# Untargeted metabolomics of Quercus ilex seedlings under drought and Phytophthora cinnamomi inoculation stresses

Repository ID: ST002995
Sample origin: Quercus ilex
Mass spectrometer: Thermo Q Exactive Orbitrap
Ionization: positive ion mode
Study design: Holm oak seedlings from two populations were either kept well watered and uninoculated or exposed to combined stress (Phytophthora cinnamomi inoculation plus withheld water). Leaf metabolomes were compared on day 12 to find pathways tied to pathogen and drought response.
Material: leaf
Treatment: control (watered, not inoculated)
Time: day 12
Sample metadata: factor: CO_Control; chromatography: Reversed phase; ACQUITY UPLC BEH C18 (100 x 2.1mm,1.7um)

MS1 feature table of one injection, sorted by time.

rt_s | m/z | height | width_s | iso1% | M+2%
373 | 329.1587 | 4.8e6 | 5 | - | -
373 | 485.1982 | 4.3e6 | 4 | 26 | -
373 | 225.1480 | 5.8e6 | 5 | 14 | -
373 | 209.1141 | 2.3e6 | 3 | - | -
373 | 503.2087 | 7.1e6 | 3 | 28 | -
373 | 399.2708 | 5.8e6 | 4 | 22 | -
373 | 471.2189 | 5.6e6 | 5 | - | -
373 | 211.0934 | 3.4e6 | 3 | - | -
373 | 187.1324 | 1.9e6 | 6 | - | -
373 | 498.2533 | 1.5e6 | 6 | 26 | -
373 | 217.1429 | 1.4e6 | 3 | - | -
374 | 463.3244 | 6.7e6 | 3 | 26 | -
374 | 441.3425 | 3.7e6 | 3 | 26 | -
374 | 247.1299 | 2.5e6 | 5 | 17 | -
374 | 165.0906 | 2.8e6 | 4 | - | -
374 | 465.2321 | 2.7e6 | 4 | 20 | -
375 | 202.1433 | 2.2e6 | 3 | - | -
375 | 249.1455 | 1.6e6 | 3 | - | -
375 | 207.1375 | 1.1e7 | 3 | 15 | -
375 | 462.3478 | 1.1e7 | 3 | 57 | -
375 | 395.2032 | 8.3e6 | 3 | 21 | -
375 | 155.1063 | 7.8e6 | 3 | 9 | -
375 | 137.0958 | 5.6e6 | 3 | 11 | -
375 | 113.0594 | 4.0e6 | 3 | - | -
375 | 193.1583 | 2.8e6 | 3 | 16 | -
375 | 495.1827 | 1.7e6 | 3 | 30 | -
375 | 799.2768 | 1.4e6 | 4 | 46 | -
375 | 373.2213 | 1.1e7 | 3 | 23 | -
375 | 165.1270 | 8.0e6 | 3 | 13 | -
375 | 473.3387 | 7.4e6 | 3 | 58 | -
375 | 211.1688 | 6.5e6 | 4 | 14 | -
375 | 407.7915 | 1.9e6 | 2 | 58 | -
375 | 505.2027 | 1.7e6 | 3 | 24 | -
376 | 350.2166 | 1.3e7 | 3 | 18 | -
376 | 378.2355 | 6.5e6 | 2 | 20 | -
376 | 396.8007 | 6.4e6 | 3 | 50 | -
376 | 517.2245 | 4.2e6 | 4 | 26 | -
376 | 404.2269 | 3.8e6 | 3 | 19 | -
376 | 356.2535 | 3.8e6 | 2 | 16 | -
376 | 378.2478 | 3.3e6 | 3 | 19 | -
376 | 415.2293 | 2.5e6 | 2 | 26 | -
376 | 449.1068 | 2.4e6 | 3 | 24 | -
376 | 575.2662 | 2.4e6 | 2 | 26 | -
376 | 495.2424 | 2.1e6 | 4 | 27 | -
376 | 189.1269 | 2.0e6 | 3 | - | -
376 | 687.3548 | 1.6e6 | 2 | 37 | -
376 | 531.2402 | 1.5e6 | 3 | 30 | -
376 | 333.1901 | 1.1e7 | 3 | 15 | -
376 | 475.2139 | 6.4e6 | 2 | 20 | -
376 | 417.1421 | 2.4e6 | 3 | 24 | -
376 | 223.1325 | 1.7e6 | 3 | - | -
376 | 453.2319 | 2.9e6 | 3 | 27 | -
376 | 769.2663 | 2.1e6 | 3 | 43 | -
376 | 453.1720 | 1.6e6 | 6 | - | -
376 | 615.2244 | 1.6e6 | 3 | 30 | -
377 | 189.1674 | 2.3e6 | 4 | - | -
377 | 216.1954 | 1.7e6 | 6 | - | -
377 | 233.1167 | 1.5e6 | 3 | - | -
377 | 75.4987 | 2.4e6 | 1 | - | -
377 | 371.1478 | 2.3e6 | 8 | 29 | -
377 | 283.1534 | 1.4e6 | 3 | - | -
377 | 125.0594 | 3.3e6 | 3 | - | -
377 | 458.7693 | 1.7e6 | 3 | 68 | -
377 | 449.2374 | 1.4e6 | 3 | - | -
377 | 199.1324 | 1.4e6 | 5 | - | -
378 | 331.2535 | 1.8e6 | 2 | - | -
378 | 362.2405 | 1.0e7 | 3 | 45 | -
378 | 368.2185 | 4.8e6 | 3 | 49 | -
378 | 340.7825 | 2.6e6 | 3 | - | -
378 | 75.5002 | 8.4e6 | 2 | - | -
378 | 696.5369 | 7.6e6 | 3 | 46 | 9
378 | 75.4990 | 6.8e6 | 3 | - | -
378 | 77.9426 | 5.5e6 | 4 | - | -
378 | 77.9413 | 5.3e6 | 4 | - | -
378 | 366.7142 | 4.9e6 | 3 | 58 | -
378 | 109.0645 | 3.3e6 | 5 | - | -
378 | 698.4838 | 3.0e6 | 3 | 90 | -
378 | 340.7391 | 2.8e6 | 3 | - | -
378 | 85.0635 | 2.4e6 | 3 | - | -
378 | 114.0912 | 2.1e6 | 3 | - | -
378 | 78.0541 | 2.0e6 | 4 | - | -
378 | 78.0527 | 1.8e6 | 4 | - | -
378 | 211.1299 | 4.8e6 | 3 | 10 | -
378 | 724.5682 | 3.6e6 | 4 | 45 | -
378 | 382.7278 | 3.2e6 | 3 | 55 | -
378 | 717.4660 | 2.1e6 | 3 | 37 | -
378 | 369.2157 | 1.8e6 | 3 | 46 | -
378 | 401.1584 | 1.7e6 | 4 | 26 | -
379 | 75.6104 | 2.1e6 | 2 | - | -
379 | 93.0696 | 7.0e6 | 6 | 9 | -
379 | 271.1535 | 6.0e6 | 3 | 13 | -
379 | 306.1906 | 4.3e6 | 3 | 15 | -
379 | 170.1535 | 3.9e6 | 5 | 10 | -
379 | 235.1325 | 3.0e6 | 3 | 17 | -
379 | 95.0853 | 3.0e6 | 4 | - | -
379 | 325.1277 | 2.1e6 | 3 | - | -
379 | 91.0539 | 1.4e6 | 5 | - | -
379 | 253.1429 | 1.0e7 | 3 | 18 | -
379 | 255.0898 | 9.0e6 | 4 | 12 | -
379 | 287.2364 | 2.0e6 | 3 | 24 | -
379 | 217.1219 | 1.9e6 | 3 | - | -
379 | 239.1123 | 1.5e6 | 4 | - | -
379 | 342.0758 | 1.4e6 | 2 | - | -
380 | 167.1427 | 4.7e6 | 3 | 11 | -
380 | 441.1726 | 1.4e6 | 4 | - | -
380 | 97.0646 | 9.2e6 | 3 | 8 | -
380 | 171.1375 | 6.6e6 | 7 | 11 | -
380 | 287.0545 | 1.7e6 | 3 | - | -
380 | 491.1175 | 3.9e6 | 3 | 28 | -
381 | 371.2057 | 3.0e6 | 3 | - | -
381 | 393.1872 | 1.9e6 | 4 | 20 | -
381 | 513.0994 | 1.7e6 | 3 | 23 | -
381 | 191.1426 | 8.6e6 | 3 | 15 | -
381 | 447.1828 | 3.4e6 | 3 | 18 | -
381 | 669.2719 | 2.2e6 | 3 | 36 | -
382 | 193.1583 | 2.6e6 | 3 | 15 | -
382 | 111.0802 | 1.6e6 | 3 | - | -
382 | 467.2480 | 1.5e6 | 4 | - | -
382 | 413.2137 | 5.9e6 | 3 | 21 | -
382 | 269.0691 | 5.8e6 | 3 | 11 | -
382 | 202.1434 | 5.2e6 | 3 | 10 | -
382 | 567.2037 | 4.1e6 | 3 | 29 | -
382 | 489.2298 | 4.0e6 | 4 | 23 | -
382 | 731.5027 | 2.2e6 | 3 | 43 | -
382 | 184.1328 | 1.8e6 | 3 | - | -
382 | 339.2511 | 1.7e6 | 3 | 40 | -
382 | 247.1299 | 1.5e6 | 6 | - | -
382 | 389.1587 | 2.9e6 | 4 | 24 | -
382 | 230.1746 | 1.4e6 | 2 | - | -
382 | 590.2797 | 1.3e6 | 3 | 34 | -
383 | 399.2709 | 1.0e7 | 3 | 22 | -
383 | 323.2575 | 6.8e6 | 3 | 23 | -
383 | 595.2350 | 5.2e6 | 3 | 30 | -
383 | 471.2192 | 4.9e6 | 6 | 22 | -
383 | 211.1688 | 7.4e6 | 4 | 15 | -
383 | 377.2890 | 1.7e6 | 4 | 23 | -
383 | 609.2296 | 1.5e6 | 3 | 32 | -
383 | 305.2469 | 1.4e6 | 3 | 24 | -
383 | 251.1612 | 5.5e6 | 3 | 14 | -
383 | 451.2165 | 4.9e6 | 3 | 22 | -
383 | 335.1330 | 4.6e6 | 4 | 17 | -
383 | 515.2453 | 2.5e6 | 3 | 32 | -
383 | 509.1622 | 1.9e6 | 3 | 23 | -
384 | 468.2429 | 6.4e6 | 3 | 23 | -
384 | 511.1412 | 6.0e6 | 3 | 24 | -
384 | 506.1862 | 2.9e6 | 3 | - | -
384 | 349.1486 | 2.7e6 | 3 | 15 | -
384 | 191.0910 | 2.5e6 | 3 | - | -
384 | 496.2742 | 1.6e6 | 3 | 23 | -
384 | 267.1561 | 1.4e6 | 4 | - | -
384 | 145.0856 | 5.0e6 | 4 | - | -
384 | 533.2339 | 4.6e6 | 3 | 30 | 6
384 | 211.1300 | 9.2e6 | 3 | 10 | -
384 | 561.2317 | 1.5e6 | 3 | 30 | -
385 | 209.0804 | 5.3e6 | 4 | 13 | -
385 | 639.2397 | 3.1e6 | 3 | 36 | -
385 | 597.2129 | 2.9e6 | 3 | 34 | -
385 | 433.2056 | 2.4e6 | 7 | 24 | -
385 | 523.1776 | 1.9e6 | 3 | 25 | -
385 | 415.1953 | 1.8e6 | 9 | 28 | -
385 | 98.9839 | 1.2e7 | 24 | - | -
385 | 247.0936 | 6.9e6 | 3 | 13 | -
385 | 509.2582 | 6.8e6 | 3 | 24 | -
385 | 563.2451 | 2.2e6 | 3 | 28 | -
385 | 274.1062 | 2.0e6 | 3 | 25 | -
385 | 355.1720 | 5.2e6 | 3 | - | -
385 | 351.2248 | 3.5e6 | 3 | 18 | -
385 | 526.2847 | 3.3e6 | 3 | 24 | -
385 | 329.2428 | 2.8e6 | 3 | 18 | -
386 | 185.1170 | 1.8e6 | 4 | - | -
386 | 518.8899 | 5.7e6 | 3 | 64 | -
386 | 507.1827 | 8.5e6 | 3 | 24 | -
386 | 529.8808 | 6.8e6 | 3 | 54 | -
386 | 427.1930 | 6.3e6 | 6 | 20 | -
386 | 611.1384 | 3.5e6 | 3 | 36 | -
386 | 191.1036 | 2.1e6 | 3 | - | -
386 | 633.1203 | 1.5e6 | 3 | 33 | -
387 | 502.2272 | 1.5e6 | 3 | - | -
387 | 453.3427 | 4.8e6 | 3 | 55 | -
387 | 406.2427 | 3.9e6 | 3 | 18 | -
387 | 371.2056 | 3.0e6 | 3 | 22 | -
387 | 464.3336 | 2.5e6 | 3 | 54 | -
387 | 491.1175 | 5.9e6 | 3 | 25 | 5
387 | 227.1637 | 5.5e6 | 4 | 14 | -
387 | 359.1481 | 5.0e6 | 3 | 20 | -
387 | 272.2215 | 2.9e6 | 3 | 14 | -
388 | 537.1929 | 5.7e6 | 3 | 26 | -
388 | 609.2295 | 4.9e6 | 3 | 33 | 8
388 | 240.1565 | 4.8e6 | 3 | 13 | -
388 | 172.1328 | 3.3e6 | 3 | - | -
388 | 244.1903 | 3.3e6 | 3 | 14 | -
388 | 389.1587 | 3.2e6 | 3 | 23 | -
388 | 513.0993 | 3.0e6 | 3 | 30 | -
388 | 361.1639 | 2.7e6 | 3 | 21 | -
388 | 521.1621 | 2.5e6 | 3 | 27 | -
388 | 186.1485 | 1.7e6 | 3 | - | -
388 | 491.1878 | 2.7e6 | 6 | 29 | -
388 | 529.2039 | 4.0e6 | 3 | 30 | -
388 | 547.2140 | 2.3e6 | 4 | 31 | -
388 | 575.2663 | 2.1e6 | 4 | 31 | -
388 | 327.1584 | 1.9e6 | 3 | 23 | -
388 | 345.1690 | 1.5e6 | 3 | 22 | -
389 | 503.2453 | 4.9e6 | 4 | 24 | -
389 | 331.1744 | 1.9e6 | 4 | - | -
389 | 172.9781 | 1.9e6 | 23 | - | -
389 | 371.1669 | 1.2e7 | 4 | 16 | -
389 | 109.1010 | 1.1e7 | 4 | 9 | -
389 | 457.2035 | 7.8e6 | 3 | 21 | -
389 | 155.1063 | 7.4e6 | 3 | 10 | -
389 | 183.1012 | 6.8e6 | 3 | 11 | -
389 | 187.1325 | 4.8e6 | 4 | 12 | -
389 | 137.0958 | 4.2e6 | 3 | 11 | -
389 | 366.2115 | 3.8e6 | 4 | 15 | -
389 | 197.1170 | 2.8e6 | 3 | 14 | -
389 | 215.1274 | 2.1e6 | 3 | - | -
389 | 218.1382 | 1.9e6 | 3 | - | -
389 | 287.1248 | 1.4e6 | 3 | - | -
389 | 413.2141 | 1.4e6 | 4 | - | -
389 | 567.2403 | 4.2e6 | 3 | 29 | -
389 | 137.1322 | 2.2e6 | 5 | - | -
390 | 267.1198 | 1.1e7 | 3 | 13 | -
390 | 227.1273 | 6.2e6 | 3 | 12 | -
390 | 255.0898 | 3.3e6 | 3 | 12 | -
390 | 513.1933 | 1.8e6 | 3 | 25 | -
390 | 95.0852 | 1.6e6 | 4 | - | -
390 | 163.1113 | 1.6e6 | 4 | - | -
391 | 191.1426 | 7.0e6 | 4 | 15 | -
391 | 155.1427 | 3.7e6 | 3 | 12 | -
391 | 563.3391 | 2.7e6 | 4 | 26 | -
391 | 453.1722 | 2.6e6 | 4 | 22 | -
391 | 399.1982 | 2.6e6 | 3 | 20 | -
391 | 252.0931 | 1.7e6 | 4 | - | -
391 | 399.2709 | 5.8e6 | 5 | 22 | -
391 | 195.1350 | 2.4e6 | 3 | - | -
392 | 203.1791 | 7.4e6 | 3 | 16 | -
392 | 221.1895 | 2.8e6 | 3 | 17 | -
392 | 550.3211 | 1.6e6 | 3 | 31 | -
392 | 555.2765 | 6.2e6 | 3 | 29 | -
392 | 239.2000 | 4.2e6 | 3 | 16 | -
392 | 613.2456 | 2.8e6 | 3 | 30 | -
392 | 393.1875 | 2.6e6 | 3 | 18 | -
392 | 482.2585 | 2.4e6 | 4 | 24 | -
392 | 377.2890 | 1.9e6 | 6 | 22 | -
392 | 371.2057 | 2.4e6 | 3 | 19 | -
392 | 509.1984 | 2.9e6 | 3 | 25 | -
393 | 490.2278 | 1.2e7 | 3 | 26 | 4
393 | 455.1892 | 5.2e6 | 3 | 24 | -
393 | 335.1329 | 4.2e6 | 3 | 16 | -
393 | 167.0699 | 2.4e6 | 4 | 11 | -
393 | 256.0774 | 2.0e6 | 3 | 23 | -
393 | 441.2086 | 1.9e6 | 5 | 24 | -
393 | 191.0910 | 1.5e6 | 3 | - | -
393 | 531.2190 | 1.0e7 | 3 | 31 | 5
393 | 467.2480 | 4.6e6 | 3 | 25 | -
393 | 526.2636 | 4.6e6 | 3 | 29 | -
393 | 529.2245 | 3.6e6 | 2 | 26 | -
393 | 401.2866 | 3.3e6 | 8 | 26 | -
393 | 145.0856 | 3.3e6 | 3 | - | -
393 | 349.1486 | 2.8e6 | 3 | 19 | -
393 | 609.2296 | 2.8e6 | 2 | 36 | -
393 | 559.2351 | 1.8e6 | 3 | - | -
394 | 355.1720 | 9.3e6 | 3 | 18 | -
394 | 247.1299 | 4.1e6 | 3 | - | -
394 | 576.4083 | 3.7e6 | 2 | 32 | -
394 | 327.1431 | 3.1e6 | 4 | 21 | -
394 | 211.0960 | 2.0e6 | 3 | - | -
394 | 277.7170 | 1.4e6 | 3 | 31 | -
394 | 439.2815 | 4.3e6 | 2 | 28 | -
394 | 333.1902 | 2.8e6 | 3 | 25 | -
394 | 254.2109 | 2.5e6 | 3 | - | -
394 | 133.1009 | 2.1e6 | 4 | - | -
394 | 350.2166 | 1.6e6 | 3 | - | -
394 | 271.0847 | 3.0e6 | 3 | - | -
394 | 125.0958 | 2.9e6 | 3 | - | -
394 | 183.1375 | 2.5e6 | 3 | - | -
395 | 201.1481 | 1.1e7 | 3 | 11 | -
395 | 151.1114 | 8.3e6 | 3 | 11 | -
395 | 345.1536 | 4.5e6 | 4 | 21 | -
395 | 417.2985 | 4.4e6 | 3 | 27 | -
395 | 109.0645 | 3.1e6 | 3 | - | -
395 | 165.1270 | 1.1e7 | 3 | 13 | -
395 | 810.6233 | 2.3e6 | 3 | 30 | -
395 | 361.2939 | 1.5e6 | 3 | - | -
395 | 135.1165 | 7.0e6 | 2 | - | -
395 | 424.7606 | 5.0e6 | 3 | 57 | -
395 | 561.2508 | 3.7e6 | 3 | 26 | -
395 | 439.2686 | 3.0e6 | 3 | 70 | -
395 | 811.5678 | 2.7e6 | 2 | 82 | -
395 | 575.4312 | 2.6e6 | 2 | 53 | -
395 | 90.6173 | 1.5e6 | 4 | - | -
395 | 830.5499 | 1.4e6 | 3 | 50 | -
396 | 423.2558 | 5.2e6 | 3 | 71 | -
396 | 90.5058 | 3.6e6 | 4 | - | -
396 | 88.0634 | 3.6e6 | 3 | - | -
396 | 88.0651 | 3.3e6 | 3 | - | -
396 | 99.1990 | 2.9e6 | 3 | - | -
396 | 419.3290 | 2.8e6 | 3 | 57 | -
396 | 427.7565 | 1.9e6 | 3 | 50 | -
396 | 88.1749 | 1.5e6 | 3 | - | -
396 | 88.1766 | 1.4e6 | 3 | - | -
396 | 809.6209 | 4.2e6 | 3 | - | -
396 | 90.5076 | 3.2e6 | 4 | - | -
396 | 90.6190 | 1.5e6 | 4 | - | -
396 | 193.1195 | 7.4e6 | 5 | 13 | -
397 | 837.6523 | 1.9e6 | 4 | 56 | 19
397 | 523.2740 | 4.5e6 | 3 | 26 | -
397 | 509.8848 | 2.9e6 | 3 | 51 | -
398 | 242.1746 | 2.3e6 | 3 | 15 | -
398 | 497.1987 | 1.5e6 | 4 | 25 | -
398 | 247.1300 | 7.3e6 | 3 | 14 | -
398 | 189.1270 | 1.5e6 | 4 | - | -
398 | 469.3376 | 1.4e6 | 3 | 28 | -
398 | 545.2559 | 5.3e6 | 4 | 27 | -
398 | 225.1481 | 5.1e6 | 3 | 14 | -
398 | 491.3194 | 2.2e6 | 2 | 26 | -
398 | 389.1589 | 1.5e6 | 4 | - | -
399 | 395.7929 | 2.3e6 | 3 | 48 | -
399 | 465.2322 | 1.6e6 | 4 | 32 | -
399 | 135.1165 | 9.4e6 | 4 | - | -
399 | 179.1426 | 5.1e6 | 6 | 15 | -
399 | 171.1375 | 3.3e6 | 3 | 13 | -
399 | 482.2587 | 2.4e6 | 3 | 24 | -
399 | 359.1481 | 1.9e6 | 3 | 24 | -
399 | 609.2295 | 1.8e6 | 3 | 31 | -
399 | 333.1901 | 1.7e6 | 4 | 18 | -
399 | 844.5866 | 1.6e6 | 3 | 48 | -
399 | 249.1456 | 8.4e6 | 3 | 14 | -
399 | 561.2296 | 2.6e6 | 3 | 30 | -
399 | 535.2506 | 2.3e6 | 3 | 27 | -
399 | 137.1322 | 2.3e6 | 3 | - | -
399 | 252.0931 | 1.8e6 | 3 | 24 | -
400 | 611.2451 | 2.3e6 | 3 | 33 | -
400 | 272.2215 | 1.5e6 | 3 | - | -
400 | 455.1877 | 3.0e6 | 10 | 23 | -
400 | 238.1408 | 2.0e6 | 3 | - | -
400 | 399.2708 | 6.0e6 | 3 | 22 | -
400 | 211.1688 | 4.1e6 | 3 | 15 | -
400 | 198.1485 | 1.9e6 | 3 | - | -
400 | 216.1590 | 1.6e6 | 3 | - | -
401 | 251.1611 | 3.0e6 | 3 | 15 | -
401 | 835.3131 | 2.2e6 | 3 | 49 | 14
401 | 545.3284 | 1.6e6 | 3 | 36 | -
401 | 85.0281 | 2.0e6 | 5 | - | -
401 | 533.2346 | 2.0e6 | 5 | 25 | -
401 | 243.1585 | 1.8e6 | 3 | - | -
401 | 499.1564 | 1.7e6 | 4 | 22 | -
401 | 97.0282 | 1.4e6 | 5 | - | -
402 | 943.3762 | 4.9e6 | 3 | 49 | 20
402 | 265.1404 | 3.8e6 | 3 | 16 | -
402 | 514.1122 | 3.5e6 | 3 | 31 | -
402 | 259.0807 | 1.5e6 | 3 | - | -
402 | 345.1535 | 1.5e6 | 4 | - | -
402 | 115.0387 | 1.4e6 | 4 | - | -
402 | 480.1742 | 2.8e6 | 3 | 51 | -
402 | 545.1526 | 1.5e6 | 4 | 25 | -
402 | 417.2990 | 1.1e7 | 3 | 27 | 5
402 | 173.1321 | 8.0e6 | 3 | 13 | -
402 | 293.1054 | 7.1e6 | 3 | 16 | 53
402 | 254.2108 | 5.6e6 | 6 | 16 | -
402 | 439.2809 | 4.7e6 | 6 | 29 | -
402 | 529.2243 | 4.6e6 | 3 | 28 | -
402 | 354.1504 | 3.7e6 | 2 | 39 | -
402 | 105.0696 | 3.2e6 | 4 | - | -
402 | 122.0723 | 2.7e6 | 3 | - | -
402 | 391.1355 | 2.7e6 | 3 | - | -
402 | 397.1836 | 2.0e6 | 8 | - | -
402 | 228.1266 | 2.0e6 | 2 | 33 | -
402 | 340.0961 | 1.8e6 | 3 | - | -
402 | 413.1775 | 1.8e6 | 3 | - | -
402 | 523.1776 | 1.7e6 | 3 | 32 | -
402 | 471.2191 | 1.6e6 | 3 | 23 | -
402 | 525.3623 | 1.5e6 | 5 | - | -
402 | 247.1088 | 1.5e6 | 3 | - | -
402 | 107.0489 | 1.4e6 | 3 | - | -
403 | 163.1477 | 8.4e6 | 6 | 15 | -
403 | 107.0852 | 8.3e6 | 5 | 10 | -
403 | 553.2605 | 3.3e6 | 4 | 28 | -
403 | 123.0801 | 1.8e6 | 6 | - | -
403 | 117.0696 | 1.6e6 | 3 | - | -
403 | 147.1165 | 4.1e6 | 6 | 13 | -
403 | 200.1640 | 3.0e6 | 3 | - | -
404 | 247.1299 | 1.1e7 | 3 | 13 | -
404 | 473.2347 | 4.3e6 | 3 | 23 | -
404 | 237.1479 | 3.0e6 | 3 | 18 | -
404 | 117.0907 | 1.9e6 | 27 | - | -
404 | 611.1383 | 1.6e6 | 3 | 36 | -
404 | 339.1431 | 1.5e6 | 3 | - | -
404 | 325.1272 | 6.9e6 | 3 | 17 | -
404 | 203.1791 | 6.8e6 | 4 | 17 | -
404 | 423.2343 | 6.0e6 | 3 | 26 | -
404 | 163.0749 | 4.6e6 | 4 | 11 | -
404 | 221.1895 | 2.8e6 | 3 | 19 | -
404 | 497.1641 | 2.7e6 | 3 | 27 | -
404 | 547.3442 | 2.6e6 | 6 | 34 | -
404 | 501.2296 | 2.5e6 | 6 | 27 | -
404 | 514.1908 | 2.3e6 | 3 | 21 | -
404 | 353.1584 | 2.2e6 | 3 | 20 | -
404 | 391.1719 | 2.0e6 | 3 | 17 | -
404 | 254.1721 | 1.9e6 | 3 | - | -
404 | 307.1169 | 1.7e6 | 3 | 20 | -
